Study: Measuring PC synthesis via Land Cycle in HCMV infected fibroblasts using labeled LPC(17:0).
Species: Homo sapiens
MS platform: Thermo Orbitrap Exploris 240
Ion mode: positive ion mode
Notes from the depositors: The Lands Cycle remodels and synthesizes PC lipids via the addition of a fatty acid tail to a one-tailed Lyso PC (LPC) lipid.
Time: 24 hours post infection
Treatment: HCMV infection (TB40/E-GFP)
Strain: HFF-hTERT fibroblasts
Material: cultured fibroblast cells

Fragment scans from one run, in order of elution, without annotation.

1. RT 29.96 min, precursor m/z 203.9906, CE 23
60.091 <106>, 87.982 <113>, 88.978 <152>, 115.847 <137>, 129.116 <126>,
145.825 <102>, 202.078 <835>, 203.991 <1000>

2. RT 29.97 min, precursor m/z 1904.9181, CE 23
179.082 <471>, 202.066 <897>, 202.089 <1000>, 510.274 <477>, 549.515 <486>,
564.597 <427>, 624.333 <462>, 1128.594 <477>

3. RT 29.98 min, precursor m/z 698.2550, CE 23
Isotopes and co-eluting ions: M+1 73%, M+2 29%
88.978 <603>, 100.084 <536>, 168.186 <494>, 202.090 <1000>, 221.084 <583>,
228.970 <673>, 247.086 <539>, 391.423 <501>, 411.050 <591>, 636.890 <538>

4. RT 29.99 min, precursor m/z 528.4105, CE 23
86.999 <609>, 198.974 <657>, 228.965 <1000>, 302.926 <764>, 464.952 <625>,
491.287 <573>

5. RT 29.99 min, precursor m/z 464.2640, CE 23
135.820 <888>, 160.053 <1000>, 201.962 <792>, 449.786 <956>

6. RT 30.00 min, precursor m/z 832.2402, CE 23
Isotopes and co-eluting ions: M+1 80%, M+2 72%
94.123 <93>, 221.084 <125>, 228.969 <155>, 239.095 <171>, 281.052 <121>,
299.062 <232>, 355.070 <1000>, 415.039 <113>, 429.088 <137>, 566.728 <94>

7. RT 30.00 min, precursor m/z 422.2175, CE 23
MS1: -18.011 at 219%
58.021 <691>, 58.939 <600>, 69.956 <657>, 118.989 <572>, 193.153 <595>,
228.965 <1000>, 235.260 <581>, 290.152 <581>, 361.674 <649>, 375.102 <684>

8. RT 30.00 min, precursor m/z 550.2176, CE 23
62.948 <639>, 88.978 <1000>, 158.153 <695>, 181.996 <807>, 467.817 <656>
